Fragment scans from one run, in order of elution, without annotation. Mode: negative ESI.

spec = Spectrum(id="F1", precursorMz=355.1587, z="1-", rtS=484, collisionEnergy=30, mz_values=[116.9275, 355.1591, 99.9248, 115.9196, 100.9326, 112.9847, 343.1588, 324.3590, 148.8463, 231.9687, 161.1542, 246.9986, 189.8611, 55.0421], intensity_values=[999, 734, 297, 232, 117, 115, 104, 71, 65, 62, 60, 57, 55, 53])

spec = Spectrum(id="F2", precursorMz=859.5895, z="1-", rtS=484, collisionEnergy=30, mz_values=[115.9196, 100.9325, 158.9747, 444.8374, 368.6904, 290.8560, 702.4040, 493.3244, 509.5424, 546.4222, 105.0965], intensity_values=[999, 614, 597, 99, 94, 88, 87, 83, 82, 81, 77])

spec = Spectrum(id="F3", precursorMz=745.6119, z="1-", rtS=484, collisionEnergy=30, mz_values=[223.1006, 145.9774, 221.7429, 688.0977, 89.8828, 115.0489, 151.1805, 56.0850, 185.8749, 89.9370], intensity_values=[999, 309, 283, 235, 226, 219, 208, 204, 196, 189])

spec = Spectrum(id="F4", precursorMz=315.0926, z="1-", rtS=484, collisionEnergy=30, mz_values=[112.9845, 68.9945, 223.0944, 223.0801, 154.9729, 225.1276, 71.0398, 160.1070, 130.9969, 169.0205, 180.8637, 161.9719], intensity_values=[999, 235, 82, 73, 44, 40, 40, 35, 33, 33, 33, 33])

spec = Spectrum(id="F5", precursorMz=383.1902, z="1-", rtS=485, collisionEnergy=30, mz_values=[116.9275, 383.1906, 99.9247, 222.2200, 112.9845, 115.9195, 222.2043, 100.9325, 55.0688, 95.0239, 252.0984, 55.0633], intensity_values=[999, 805, 353, 283, 248, 177, 155, 140, 82, 77, 73, 69])

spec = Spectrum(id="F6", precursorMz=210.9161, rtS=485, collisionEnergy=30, mz_values=[116.9287, 210.9162, 112.9846, 115.9197], intensity_values=[999, 660, 74, 25])

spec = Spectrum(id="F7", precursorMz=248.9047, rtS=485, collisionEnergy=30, mz_values=[248.9734, 248.9426, 248.9971, 248.9032, 248.9493], intensity_values=[999, 7, 5, 5, 5])

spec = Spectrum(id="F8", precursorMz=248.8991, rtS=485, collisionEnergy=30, mz_values=[248.9734, 248.9427, 248.9494, 248.9023, 249.0039], intensity_values=[999, 7, 5, 5, 5])

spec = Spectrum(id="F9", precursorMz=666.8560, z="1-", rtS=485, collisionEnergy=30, mz_values=[115.9194, 100.9324, 158.9752, 175.8078, 97.0706, 531.3413, 167.9886, 271.0843, 56.9714, 199.1159, 51.9713, 64.0757, 58.0680], intensity_values=[999, 548, 361, 213, 207, 202, 199, 197, 195, 194, 193, 186, 167])

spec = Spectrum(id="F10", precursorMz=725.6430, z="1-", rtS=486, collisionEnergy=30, mz_values=[424.0593, 498.4661, 216.1983, 243.1467, 94.9378], intensity_values=[999, 959, 919, 852, 833])

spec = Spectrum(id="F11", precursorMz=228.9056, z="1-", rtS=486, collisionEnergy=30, mz_values=[112.9845, 196.9155, 228.9056, 68.9945, 102.9280, 182.9882], intensity_values=[999, 799, 398, 267, 44, 24])

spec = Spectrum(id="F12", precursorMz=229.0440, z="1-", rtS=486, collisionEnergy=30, mz_values=[112.9845, 196.9155, 68.9945, 102.9281, 182.9882], intensity_values=[999, 748, 271, 46, 20])

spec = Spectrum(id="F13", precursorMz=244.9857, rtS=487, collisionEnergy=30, mz_values=[180.9888, 118.9231, 201.8492, 116.9273], intensity_values=[999, 511, 27, 20])

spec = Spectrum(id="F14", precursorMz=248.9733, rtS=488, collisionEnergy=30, mz_values=[248.9735, 249.0044, 248.9435], intensity_values=[999, 8, 6])

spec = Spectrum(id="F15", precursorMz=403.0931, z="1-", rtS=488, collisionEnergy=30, mz_values=[115.9196, 100.9324, 158.9747, 52.0233, 112.9844, 300.7676, 80.9889, 361.9597, 68.9980, 192.9271, 106.0433], intensity_values=[999, 630, 622, 62, 60, 57, 56, 49, 49, 49, 48])

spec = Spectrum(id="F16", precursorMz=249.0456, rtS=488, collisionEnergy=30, mz_values=[248.9734, 249.0042, 248.9496, 249.0458], intensity_values=[999, 8, 6, 5])

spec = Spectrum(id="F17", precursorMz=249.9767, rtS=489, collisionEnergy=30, mz_values=[249.9768, 103.9191, 160.9900, 87.9241], intensity_values=[999, 12, 6, 6])

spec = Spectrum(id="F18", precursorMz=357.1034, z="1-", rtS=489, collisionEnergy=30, mz_values=[112.9845, 68.9945], intensity_values=[999, 235])

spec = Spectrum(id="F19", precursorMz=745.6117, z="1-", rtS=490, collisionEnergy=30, mz_values=[133.9995, 270.0324, 205.0568, 119.9012, 81.1031, 91.0842], intensity_values=[999, 958, 819, 804, 780, 743])

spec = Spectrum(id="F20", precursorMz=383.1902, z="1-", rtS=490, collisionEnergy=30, mz_values=[116.9275, 383.1904, 99.9246, 112.9843, 223.0937, 115.9197, 100.9324, 339.2001, 68.9946, 84.9375, 66.0799, 292.9161, 140.0202, 298.9104], intensity_values=[999, 884, 325, 284, 276, 203, 125, 119, 102, 95, 93, 79, 79, 77])

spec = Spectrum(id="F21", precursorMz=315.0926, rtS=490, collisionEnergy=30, mz_values=[112.9845, 68.9946, 223.0843, 223.0992, 281.3380, 225.1184, 300.9212, 82.0436, 63.0797], intensity_values=[999, 216, 123, 55, 39, 38, 37, 36, 33])

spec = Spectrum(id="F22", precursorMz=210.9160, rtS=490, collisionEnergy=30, mz_values=[116.9287, 210.9162, 112.9849, 68.9945, 115.9198, 167.1073, 178.8578, 116.8965], intensity_values=[999, 705, 63, 29, 27, 24, 23, 21])

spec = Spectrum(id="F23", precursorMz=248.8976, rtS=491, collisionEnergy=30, mz_values=[248.9734, 248.9433, 249.0044, 248.9495], intensity_values=[999, 7, 6, 6])

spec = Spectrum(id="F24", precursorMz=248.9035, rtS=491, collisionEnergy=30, mz_values=[248.9734, 249.0037, 248.9427, 249.0440], intensity_values=[999, 6, 6, 5])

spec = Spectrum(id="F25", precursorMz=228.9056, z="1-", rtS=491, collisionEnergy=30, mz_values=[112.9845, 196.9155, 228.9057, 68.9945, 102.9280, 182.9881], intensity_values=[999, 732, 393, 261, 40, 22])

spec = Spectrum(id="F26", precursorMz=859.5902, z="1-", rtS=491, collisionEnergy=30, mz_values=[115.9195, 100.9325, 158.9746, 311.8491, 186.9697, 471.3361, 366.7420, 91.9850, 199.7890, 63.9745, 241.9369, 165.8742, 236.0273, 513.1616], intensity_values=[999, 781, 737, 116, 107, 105, 102, 101, 100, 100, 96, 95, 94, 93])

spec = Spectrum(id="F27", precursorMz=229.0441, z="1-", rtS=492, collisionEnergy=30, mz_values=[112.9845, 196.9155, 68.9945, 102.9281, 182.9880], intensity_values=[999, 712, 284, 45, 21])

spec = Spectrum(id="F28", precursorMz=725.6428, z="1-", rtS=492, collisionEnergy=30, mz_values=[341.8620, 310.9126, 458.1287, 580.7056, 652.4872, 172.0633, 644.0701, 63.9616, 164.8670, 325.6892, 56.9496, 56.9984, 132.0940, 262.7040], intensity_values=[999, 995, 966, 947, 938, 887, 885, 875, 873, 846, 843, 835, 818, 791])

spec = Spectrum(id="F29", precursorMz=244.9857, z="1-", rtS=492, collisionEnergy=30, mz_values=[180.9888, 118.9231, 201.8489, 116.9275, 112.9846], intensity_values=[999, 366, 27, 24, 23])

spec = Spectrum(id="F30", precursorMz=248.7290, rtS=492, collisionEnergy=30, mz_values=[248.9733, 249.0041, 248.9496, 248.9013], intensity_values=[999, 8, 6, 6])

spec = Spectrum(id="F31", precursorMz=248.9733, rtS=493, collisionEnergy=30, mz_values=[248.9734, 249.0043, 249.0466, 248.9434], intensity_values=[999, 7, 6, 5])

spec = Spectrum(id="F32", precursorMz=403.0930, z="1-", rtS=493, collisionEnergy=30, mz_values=[115.9196, 158.9749, 100.9325, 225.0133, 225.0017, 337.8645, 70.9684, 221.9918, 75.0840, 166.8382, 117.1585, 378.4259, 137.9007, 157.1692], intensity_values=[999, 726, 623, 110, 75, 64, 62, 57, 56, 55, 53, 51, 44, 44])

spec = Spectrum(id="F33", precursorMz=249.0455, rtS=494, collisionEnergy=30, mz_values=[248.9734, 248.9424, 249.0036, 248.9494, 248.9972], intensity_values=[999, 6, 6, 5, 5])

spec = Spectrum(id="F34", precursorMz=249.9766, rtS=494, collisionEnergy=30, mz_values=[249.9768, 103.9191, 112.9843], intensity_values=[999, 8, 6])

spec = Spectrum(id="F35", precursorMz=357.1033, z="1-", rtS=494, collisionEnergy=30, mz_values=[112.9845, 68.9945], intensity_values=[999, 187])

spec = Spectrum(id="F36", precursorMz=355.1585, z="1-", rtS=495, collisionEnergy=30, mz_values=[116.9275, 355.1584, 99.9246, 115.9197, 100.9327, 112.9843, 311.1686, 178.1849, 60.0597, 52.9652], intensity_values=[999, 539, 367, 197, 153, 139, 84, 76, 61, 59])

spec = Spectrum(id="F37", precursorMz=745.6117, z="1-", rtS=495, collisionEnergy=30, mz_values=[576.0188, 65.9622, 560.6622, 260.8454, 587.7370, 131.0295, 440.4987, 52.9347], intensity_values=[999, 989, 967, 892, 847, 797, 745, 583])

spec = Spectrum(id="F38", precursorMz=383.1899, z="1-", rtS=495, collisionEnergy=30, mz_values=[116.9275, 383.1904, 99.9246, 222.2121, 112.9844, 115.9197, 100.9324, 68.9946, 222.1985, 157.9681, 189.2130, 56.9137], intensity_values=[999, 905, 371, 335, 274, 219, 122, 114, 81, 78, 72, 62])

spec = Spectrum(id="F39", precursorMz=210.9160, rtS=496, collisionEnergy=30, mz_values=[116.9286, 210.9161, 112.9844, 178.8576], intensity_values=[999, 672, 88, 31])

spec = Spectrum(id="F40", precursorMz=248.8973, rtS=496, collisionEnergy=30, mz_values=[248.9734, 248.9424, 248.9973, 249.0033, 248.9010, 248.9493], intensity_values=[999, 7, 6, 5, 5, 5])

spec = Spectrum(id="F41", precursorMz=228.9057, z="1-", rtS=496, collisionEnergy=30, mz_values=[112.9845, 196.9156, 228.9057, 68.9945, 102.9281, 182.9882], intensity_values=[999, 787, 408, 274, 39, 21])

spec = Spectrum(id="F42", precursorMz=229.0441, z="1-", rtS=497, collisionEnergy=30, mz_values=[112.9845, 196.9156, 68.9945, 102.9281, 182.9882], intensity_values=[999, 750, 263, 45, 24])

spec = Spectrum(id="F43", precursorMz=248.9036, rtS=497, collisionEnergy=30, mz_values=[248.9735, 248.9429, 248.9973, 248.9493], intensity_values=[999, 8, 6, 5])

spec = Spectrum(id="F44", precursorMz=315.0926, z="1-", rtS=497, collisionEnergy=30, mz_values=[112.9845, 68.9946, 223.0848, 224.2455, 57.0549, 223.0980, 135.9262, 66.8817, 78.0557, 155.1369, 78.0530], intensity_values=[999, 212, 157, 53, 46, 45, 43, 42, 41, 40, 38])

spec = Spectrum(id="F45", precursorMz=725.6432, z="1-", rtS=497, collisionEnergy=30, mz_values=[303.0694, 95.0589, 116.8470, 56.9033, 458.8364, 159.1561], intensity_values=[999, 990, 971, 940, 891, 879])

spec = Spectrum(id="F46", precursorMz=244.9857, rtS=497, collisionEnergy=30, mz_values=[180.9888, 118.9231, 201.8494], intensity_values=[999, 424, 39])

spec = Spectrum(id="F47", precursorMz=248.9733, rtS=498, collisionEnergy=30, mz_values=[248.9734, 249.0039, 248.9426, 249.0440], intensity_values=[999, 6, 6, 5])

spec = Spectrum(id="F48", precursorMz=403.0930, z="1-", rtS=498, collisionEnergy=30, mz_values=[115.9196, 100.9324, 158.9745, 222.0049, 221.9905, 338.7220, 352.9490, 198.1106, 249.9721, 222.0179, 80.0412], intensity_values=[999, 712, 635, 225, 81, 60, 54, 53, 51, 50, 47])

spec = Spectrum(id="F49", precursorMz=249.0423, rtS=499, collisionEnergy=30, mz_values=[248.9734, 248.9424, 248.9972, 248.9493], intensity_values=[999, 8, 5, 5])

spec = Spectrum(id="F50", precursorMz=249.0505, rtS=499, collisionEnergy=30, mz_values=[248.9734, 248.9427, 248.9972, 249.0446, 248.9493], intensity_values=[999, 7, 6, 5, 5])

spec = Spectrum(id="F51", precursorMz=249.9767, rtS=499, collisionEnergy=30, mz_values=[249.9769, 103.9192, 160.9898], intensity_values=[999, 8, 6])

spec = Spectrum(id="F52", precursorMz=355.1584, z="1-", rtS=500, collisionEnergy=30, mz_values=[355.1590, 116.9275, 99.9247, 115.9197, 100.9325, 112.9844, 60.9692, 262.9546, 132.0330, 311.7530, 64.0951, 344.1325, 91.9027, 114.9409], intensity_values=[999, 994, 360, 210, 199, 170, 104, 103, 97, 95, 90, 90, 90, 89])

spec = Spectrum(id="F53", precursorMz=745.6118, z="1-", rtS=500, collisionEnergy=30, mz_values=[224.7676, 224.7568, 311.9690, 596.4265, 206.9043, 148.0604, 140.1738, 59.9771], intensity_values=[999, 780, 539, 537, 511, 487, 480, 454])

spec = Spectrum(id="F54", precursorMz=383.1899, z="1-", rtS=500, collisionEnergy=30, mz_values=[116.9274, 383.1901, 99.9246, 115.9197, 100.9325, 112.9845, 371.1903, 339.1997, 117.9351, 213.9475, 95.9482, 361.8710, 139.8353, 200.9507], intensity_values=[999, 853, 436, 224, 121, 91, 71, 47, 47, 28, 28, 28, 26, 26])

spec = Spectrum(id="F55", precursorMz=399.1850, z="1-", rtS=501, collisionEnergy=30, mz_values=[399.1848, 367.1950, 222.0518, 115.9197, 222.0366, 304.9002, 112.9842, 276.3048, 64.9708, 84.9077, 140.1668], intensity_values=[999, 743, 431, 327, 247, 167, 154, 109, 101, 100, 94])

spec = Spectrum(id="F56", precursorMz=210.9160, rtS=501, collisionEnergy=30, mz_values=[116.9286, 210.9161, 112.9843, 178.8583, 115.9198], intensity_values=[999, 682, 76, 29, 27])

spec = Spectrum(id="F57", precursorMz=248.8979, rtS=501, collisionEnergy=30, mz_values=[248.9734, 248.9425, 249.0457, 248.9493, 248.9971], intensity_values=[999, 8, 6, 5, 5])

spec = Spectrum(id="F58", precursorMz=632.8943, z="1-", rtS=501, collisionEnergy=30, mz_values=[115.9196, 100.9325, 75.1053, 428.0484, 275.3304, 523.3707, 189.7928, 410.4074, 112.9844, 488.2701, 514.4453, 419.0618, 116.8525, 361.8671], intensity_values=[999, 674, 400, 369, 340, 318, 317, 312, 310, 303, 300, 296, 293, 265])

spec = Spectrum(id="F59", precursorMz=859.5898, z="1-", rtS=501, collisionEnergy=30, mz_values=[115.9196, 100.9324, 158.9746, 412.8957, 731.2247, 466.8263, 636.3298, 127.8425, 550.7263, 485.5595, 190.7804, 248.0146, 105.0092, 112.8418], intensity_values=[999, 593, 548, 94, 87, 85, 84, 80, 75, 73, 72, 71, 70, 69])

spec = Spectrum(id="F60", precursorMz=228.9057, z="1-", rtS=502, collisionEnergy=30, mz_values=[112.9845, 196.9155, 228.9056, 68.9945, 102.9280], intensity_values=[999, 592, 335, 265, 37])

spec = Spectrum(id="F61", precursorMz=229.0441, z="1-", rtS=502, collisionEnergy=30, mz_values=[112.9845, 196.9155, 68.9945, 102.9281], intensity_values=[999, 591, 270, 37])

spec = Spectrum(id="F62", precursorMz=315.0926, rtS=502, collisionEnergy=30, mz_values=[112.9845, 68.9944, 223.0892, 100.0029, 76.9727, 279.7863, 106.9780, 99.9246, 190.8611, 136.8326], intensity_values=[999, 233, 139, 35, 35, 34, 33, 32, 30, 30])

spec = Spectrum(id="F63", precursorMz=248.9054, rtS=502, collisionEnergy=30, mz_values=[248.9735, 249.0045, 248.9436, 248.8986], intensity_values=[999, 7, 6, 5])

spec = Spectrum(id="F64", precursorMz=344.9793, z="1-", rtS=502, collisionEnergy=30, mz_values=[280.9834, 130.9921, 74.9820, 115.9196, 68.9944, 107.1007, 71.8848, 69.0400, 243.2935, 209.9137], intensity_values=[999, 118, 101, 101, 99, 98, 96, 89, 86, 84])

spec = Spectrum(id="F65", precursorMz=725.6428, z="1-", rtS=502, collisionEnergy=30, mz_values=[505.4850, 63.8829, 454.4449, 102.1164, 106.8627, 78.9370], intensity_values=[999, 963, 957, 923, 921, 814])

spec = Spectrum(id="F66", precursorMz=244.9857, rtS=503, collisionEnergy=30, mz_values=[180.9889, 118.9231, 201.8492, 220.7526, 116.9274], intensity_values=[999, 341, 22, 21, 21])

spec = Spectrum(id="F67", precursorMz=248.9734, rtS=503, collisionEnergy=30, mz_values=[248.9734, 249.0043, 248.9434], intensity_values=[999, 7, 5])

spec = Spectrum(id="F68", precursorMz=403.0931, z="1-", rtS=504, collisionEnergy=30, mz_values=[115.9196, 100.9325, 158.9747, 222.0111, 221.9958, 394.0829, 60.9735, 197.8827, 56.9262, 96.8556, 110.1311, 69.9386], intensity_values=[999, 561, 524, 134, 70, 35, 33, 31, 30, 30, 30, 29])

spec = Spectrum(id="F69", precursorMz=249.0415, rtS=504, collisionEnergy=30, mz_values=[248.9735, 249.0042, 248.9435], intensity_values=[999, 7, 5])

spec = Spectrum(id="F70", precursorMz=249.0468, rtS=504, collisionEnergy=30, mz_values=[248.9734, 248.9426, 248.9010, 248.9970, 249.0037], intensity_values=[999, 7, 5, 5, 5])

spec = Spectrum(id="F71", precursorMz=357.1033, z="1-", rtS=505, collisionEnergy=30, mz_values=[112.9845, 68.9946], intensity_values=[999, 232])

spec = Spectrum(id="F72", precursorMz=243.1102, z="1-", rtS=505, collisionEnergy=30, mz_values=[199.8507, 184.8635, 215.1148, 112.9845, 187.1195, 174.9554, 202.8742, 146.9603, 159.1242, 196.9155, 116.9278, 68.9945, 148.9562, 228.9058], intensity_values=[999, 476, 461, 360, 357, 350, 261, 167, 121, 121, 105, 95, 93, 83])

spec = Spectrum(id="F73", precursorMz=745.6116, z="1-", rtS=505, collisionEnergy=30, mz_values=[224.7624, 74.9219, 606.3317, 648.8391, 477.7549, 100.9326, 486.7377, 89.9426, 75.1102, 70.9152, 130.1190, 80.9077, 92.0546], intensity_values=[999, 447, 392, 385, 381, 378, 374, 336, 335, 330, 320, 314, 292])

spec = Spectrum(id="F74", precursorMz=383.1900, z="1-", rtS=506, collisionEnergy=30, mz_values=[116.9275, 383.1903, 99.9247, 115.9196, 100.9325, 112.9844, 371.1881, 339.2007, 84.9375, 117.9355, 353.1797], intensity_values=[999, 769, 335, 190, 186, 84, 70, 69, 46, 33, 30])

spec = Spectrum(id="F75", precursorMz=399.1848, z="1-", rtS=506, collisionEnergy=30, mz_values=[399.1841, 367.1955, 115.9197, 100.9324, 270.9744, 350.3170, 234.0753, 79.0906], intensity_values=[999, 548, 303, 148, 99, 93, 91, 80])

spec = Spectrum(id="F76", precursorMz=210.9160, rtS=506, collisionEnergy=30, mz_values=[116.9287, 210.9161, 112.9844, 115.9196, 178.8580, 116.8964], intensity_values=[999, 700, 47, 40, 28, 21])

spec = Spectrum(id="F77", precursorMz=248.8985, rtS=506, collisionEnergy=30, mz_values=[248.9734, 249.0040, 248.9494, 249.0457, 248.9426], intensity_values=[999, 7, 6, 6, 5])

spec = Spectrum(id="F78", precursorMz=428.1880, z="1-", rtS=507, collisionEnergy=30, mz_values=[99.9246, 115.9197, 100.9324, 116.9275, 382.8705, 77.9592, 383.1903, 68.0313, 328.6667], intensity_values=[999, 466, 457, 352, 310, 285, 284, 274, 242])

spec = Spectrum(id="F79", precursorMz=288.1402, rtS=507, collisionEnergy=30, mz_values=[245.0851, 99.9246, 224.1384, 202.0300, 115.9196, 159.9824, 149.9168, 60.9109, 100.9323, 60.9712, 255.8770, 136.0618, 230.0990, 66.9167], intensity_values=[999, 282, 252, 212, 153, 136, 104, 95, 94, 93, 90, 88, 86, 80])

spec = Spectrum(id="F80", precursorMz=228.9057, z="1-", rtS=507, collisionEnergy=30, mz_values=[112.9845, 196.9156, 228.9057, 68.9945, 102.9281], intensity_values=[999, 612, 371, 256, 40])

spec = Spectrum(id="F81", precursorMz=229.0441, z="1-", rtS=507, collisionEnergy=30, mz_values=[112.9846, 196.9156, 68.9945, 102.9281, 182.9882], intensity_values=[999, 667, 283, 47, 21])

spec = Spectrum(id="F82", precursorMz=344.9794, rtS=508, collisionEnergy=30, mz_values=[280.9832, 223.0983, 112.9846, 223.1097, 198.9572, 102.1056, 119.1114], intensity_values=[999, 305, 139, 131, 99, 94, 94])

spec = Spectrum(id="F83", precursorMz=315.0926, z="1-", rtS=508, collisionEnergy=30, mz_values=[112.9845, 68.9945, 65.9809, 154.9723, 217.0946, 110.0750], intensity_values=[999, 249, 40, 39, 36, 35])

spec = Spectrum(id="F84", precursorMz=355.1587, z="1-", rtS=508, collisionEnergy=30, mz_values=[116.9275, 355.1584, 99.9246, 115.9197, 100.9325, 112.9848, 225.1273, 243.8471, 84.9374, 269.9179, 221.2044], intensity_values=[999, 557, 304, 269, 132, 117, 99, 86, 84, 82, 78])

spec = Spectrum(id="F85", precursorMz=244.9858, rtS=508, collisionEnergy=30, mz_values=[180.9888, 118.9232, 112.9846], intensity_values=[999, 433, 20])

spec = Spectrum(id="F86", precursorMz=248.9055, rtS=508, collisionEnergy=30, mz_values=[248.9734, 249.0036, 248.9424, 248.9973, 248.9494, 248.8985], intensity_values=[999, 6, 6, 5, 5, 5])

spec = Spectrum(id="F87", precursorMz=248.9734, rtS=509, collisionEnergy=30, mz_values=[248.9734, 222.0189], intensity_values=[999, 6])

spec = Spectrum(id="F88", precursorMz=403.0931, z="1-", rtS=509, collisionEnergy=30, mz_values=[115.9196, 100.9324, 158.9747, 222.0128, 221.9968, 225.1207, 116.9272, 66.9415, 220.7621, 155.8792, 94.0062, 61.9325, 259.7077, 52.9395], intensity_values=[999, 781, 769, 174, 117, 57, 55, 48, 47, 45, 44, 44, 44, 42])

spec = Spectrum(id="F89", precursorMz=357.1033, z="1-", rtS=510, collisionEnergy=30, mz_values=[112.9846, 68.9946, 115.9196], intensity_values=[999, 261, 21])

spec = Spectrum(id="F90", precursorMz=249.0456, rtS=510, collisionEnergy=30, mz_values=[248.9734, 248.9425, 249.0035, 248.9971], intensity_values=[999, 7, 6, 6])

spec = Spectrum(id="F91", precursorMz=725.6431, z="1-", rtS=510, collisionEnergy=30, mz_values=[102.1057, 63.9953, 317.8783, 139.8720, 264.2618, 96.0538, 324.2716, 196.8634, 63.9932, 120.0748, 90.9090, 62.8911], intensity_values=[999, 845, 836, 815, 785, 771, 732, 704, 701, 669, 658, 648])

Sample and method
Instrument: Thermo Q Exactive HF-X Orbitrap
Run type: pooled QC
Method: reversed phase C30, polarity switching
This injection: sec fraction: QC Pool; sample source: Plasma VLDL Fraction; chromatography: Reversed phase; Thermo Accucore C30 (150 x 2.1 mm, 2.6 µm); material: Blood (plasma)
Project: Lipidomics characterization from plasma VLDL fractions isolated from human PNPLA3 wild type and human PNPLA3(I148M) knock in mice.
Accession: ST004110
